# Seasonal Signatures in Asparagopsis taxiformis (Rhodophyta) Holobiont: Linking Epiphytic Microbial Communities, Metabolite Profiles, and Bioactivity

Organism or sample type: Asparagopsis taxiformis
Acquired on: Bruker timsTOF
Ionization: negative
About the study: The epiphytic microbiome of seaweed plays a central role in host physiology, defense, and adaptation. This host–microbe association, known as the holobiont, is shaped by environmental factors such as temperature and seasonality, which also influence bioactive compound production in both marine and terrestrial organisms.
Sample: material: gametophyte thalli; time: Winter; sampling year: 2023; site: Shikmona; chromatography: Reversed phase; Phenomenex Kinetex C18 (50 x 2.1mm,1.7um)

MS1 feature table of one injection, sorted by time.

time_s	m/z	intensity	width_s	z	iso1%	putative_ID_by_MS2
33	134.986	2.4e4	14	-	-
33	242.790	1.9e4	7	-	-
33	240.793	1.5e4	7	-	-
33	136.983	9.5e3	12	-	-
35	178.845	3.7e4	16	-	-
35	180.842	3.6e4	16	-	-
35	312.824	2.2e4	10	-	-
35	179.845	4.5e3	15	-	-
35	181.842	4.2e3	14	-	-
40	380.715	3.7e5	10	-	-
40	228.814	1.3e4	10	-	-
40	230.812	1.3e4	8	-	-
40	390.751	6.2e3	7	-	-
40	247.979	5.9e3	7	-	-
42	126.905	6.7e5	37	-	-
42	226.831	3.1e4	37	-	-
42	156.888	5.2e3	20	-	-
42	227.831	4.2e3	28	-	-
45	200.838	9.9e4	18	1	2
45	198.840	4.8e4	20	-	-
45	260.860	3.8e3	19	-	-
47	276.800	1.2e5	32	-	-
47	337.740	1.3e4	17	1	14
47	271.845	5.6e3	18	-	-
49	448.649	1.0e4	12	-	-
49	228.851	6.7e3	27	-	-
49	426.694	6.2e3	15	-	-
50	168.947	2.6e4	28	-	-
50	188.906	1.4e4	40	-	-
50	230.849	1.3e4	26	-	-
50	439.648	3.4e3	29	-	-
52	170.944	1.8e4	27	-	-
52	436.649	5.2e3	20	-	-
53	438.650	5.1e4	21	-	-
53	440.645	2.0e4	21	-	-
53	232.847	6.2e3	26	-	-
54	563.554	5.1e3	19	-	-
56	444.644	5.8e3	28	-	-
59	214.894	4.0e4	49	1	6
63	212.896	2.9e4	51	-	-
95	217.003	8.3e3	202	-	-
96	256.846	1.4e5	52	-	-
98	258.844	2.8e5	52	-	-
100	257.849	6.5e3	52	-	-
101	259.847	1.3e4	53	-	-
108	158.918	6.8e3	34	-	-
108	160.915	5.7e3	35	-	-
147	141.017	4.9e3	315	-	-
153	202.867	8.3e3	39	-	-
156	204.865	1.4e4	38	-	-
157	206.862	7.2e3	42	-	-
218	252.810	9.2e3	42	-	-
222	246.817	2.8e4	40	-	-
222	328.880	3.4e3	150	-	-
224	248.815	6.1e4	40	-	-
225	250.813	4.5e4	41	1	4
233	222.915	4.7e3	245	-	-
235	294.844	4.5e3	44	-	-
244	274.821	1.1e4	21	-	-
244	276.819	6.1e3	19	-	-
244	272.823	5.4e3	17	-	-
251	372.823	5.4e3	11	-	-
258	420.188	3.9e3	7	-	-
268	296.761	5.7e3	47	-	-
270	294.763	1.8e4	48	-	-
273	292.765	1.7e4	49	-	-
276	290.767	6.5e3	45	-	-
277	284.774	8.7e3	11	-	-
278	282.776	8.6e3	12	-	-
291	242.176	6.8e3	7	-	-
298	324.728	7.6e3	20	-	-
299	328.723	2.8e4	22	-	-
299	326.726	2.2e4	22	-	-
299	330.721	1.3e4	21	-	-
306	181.135	1.7e5	8	1	11
306	184.823	6.5e3	126	-	-
306	402.834	4.2e3	7	-	-
312	124.924	5.2e3	8	-	-
313	138.940	1.2e4	8	-	-
313	140.938	9.9e3	8	-	-
313	126.922	4.5e3	9	-	-
314	182.825	1.2e4	138	-	-
314	180.827	6.7e3	114	-	-
316	261.060	3.7e3	29	-	-
320	376.709	4.5e3	84	-	-
321	158.845	2.7e4	57	-	-
321	239.078	2.2e4	31	1	16
322	160.843	5.3e4	53	-	-
322	368.677	1.0e4	38	-	-
324	370.675	4.0e4	38	-	-
324	374.671	3.9e4	39	-	-
324	221.067	3.9e3	26	-	-
325	162.841	2.5e4	54	-	-
325	376.669	8.4e3	38	-	-
326	418.200	7.0e4	8	1	23
326	372.673	5.4e4	38	-	-
326	440.182	6.1e3	8	-	-
326	498.127	5.5e3	8	-	-
326	500.125	3.9e3	8	-	-
329	293.177	1.0e5	7	1	20	C17H25O4-
329	236.106	3.9e4	7	1	15
329	221.155	2.0e4	7	-	-
329	482.674	1.2e4	7	-	-
329	157.124	9.0e3	8	-	-
329	484.672	8.0e3	5	-	-
329	480.676	7.8e3	5	-	-
329	315.159	7.1e3	7	-	-
329	220.147	4.8e3	7	-	-
329	355.151	3.8e3	5	-	-
332	164.072	1.9e4	6	-	-	C9H10NO2-
333	374.711	6.8e3	76	-	-
334	277.181	2.0e4	7	1	20
334	309.172	6.4e3	12	-	-
335	372.714	3.6e3	63	-	-
345	376.781	5.3e3	6	-	-
345	420.771	4.6e3	6	-	-
345	378.779	4.5e3	6	-	-
345	422.769	4.3e3	6	-	-
346	487.063	4.9e3	7	-	-
347	430.742	4.7e3	5	-	-
347	428.744	4.7e3	6	-	-
347	512.667	4.0e3	6	-	-
347	508.671	3.6e3	5	-	-
348	510.669	4.8e3	6	-	-
348	286.740	4.0e3	84	-	-
348	540.580	3.9e3	6	-	-
360	496.111	1.0e4	6	1	23
361	140.938	3.9e3	10	-	-
361	138.940	3.9e3	12	-	-
362	195.139	1.1e4	5	-	-
362	420.659	5.7e3	61	-	-
362	239.129	3.5e3	7	-	-
363	171.139	5.2e3	8	-	-
367	218.932	7.2e3	9	-	-
369	732.940	4.1e3	12	-	-
370	277.181	2.3e5	7	1	18
370	418.661	5.9e3	55	-	-
370	194.083	4.2e3	7	-	-
374	206.155	6.7e3	5	-	-
374	406.774	4.6e3	22	-	-
377	235.122	2.3e4	6	1	14
377	221.155	1.3e4	6	1	23
377	153.129	5.5e3	6	-	-
377	404.776	4.8e3	21	-	-
377	420.105	4.2e3	6	-	-
377	313.158	4.1e3	10	-	-
377	352.850	3.9e3	44	-	-
377	372.119	3.8e3	5	-	-
377	374.117	3.7e3	6	-	-
377	352.214	3.6e3	6	-	-
377	197.119	3.6e3	7	-	-
378	292.192	6.8e3	7	-	-
379	206.950	9.9e3	179	-	-
379	294.904	8.9e3	134	-	-
381	223.029	7.4e3	6	-	-
382	228.932	1.3e4	153	-	-
383	400.869	7.8e3	68	-	-
384	334.897	1.1e4	120	-	-
385	188.940	1.9e4	214	-	-
385	122.968	7.8e3	197	-	-
385	312.915	5.6e3	104	-	-
387	440.861	4.2e3	65	-	-
388	223.135	1.0e4	5	-	-
392	228.814	4.6e3	152	-	-
393	230.811	4.6e3	106	-	-
397	138.940	1.1e5	7	-	-
397	140.938	1.1e5	6	-	-
397	124.925	9.3e4	7	-	-
397	126.922	8.4e4	7	-	-
397	446.710	4.5e4	6	1	8
397	386.689	4.1e4	6	-	-
397	444.712	3.2e4	6	-	-
397	432.694	3.0e4	6	-	-
397	384.691	2.7e4	6	-	-
397	388.687	2.3e4	7	-	-
397	434.692	2.1e4	6	-	-
397	430.696	2.1e4	7	-	-
397	450.706	7.8e3	7	-	-
397	442.714	7.6e3	6	-	-
397	382.693	6.6e3	7	-	-
397	390.685	6.0e3	7	-	-
397	428.698	5.5e3	6	-	-
397	466.615	5.3e3	8	-	-
397	436.691	5.2e3	7	-	-
397	468.613	4.4e3	8	-	-
397	467.091	3.5e3	10	-	-
398	513.078	5.6e3	11	-	-
398	465.092	4.0e3	10	-	-
398	734.956	3.7e3	14	-	-
400	445.187	4.6e4	7	1	28
400	265.109	9.9e3	8	-	-
400	771.339	6.0e3	5	1	54
400	145.051	5.5e3	7	-	-
400	425.159	5.2e3	7	-	-
400	297.154	4.0e3	10	-	-
401	265.148	1.2e4	6	-	-
401	160.843	5.7e3	8	-	-
401	586.519	3.9e3	5	-	-
402	238.754	2.1e4	7	-	-
402	240.752	2.0e4	7	-	-
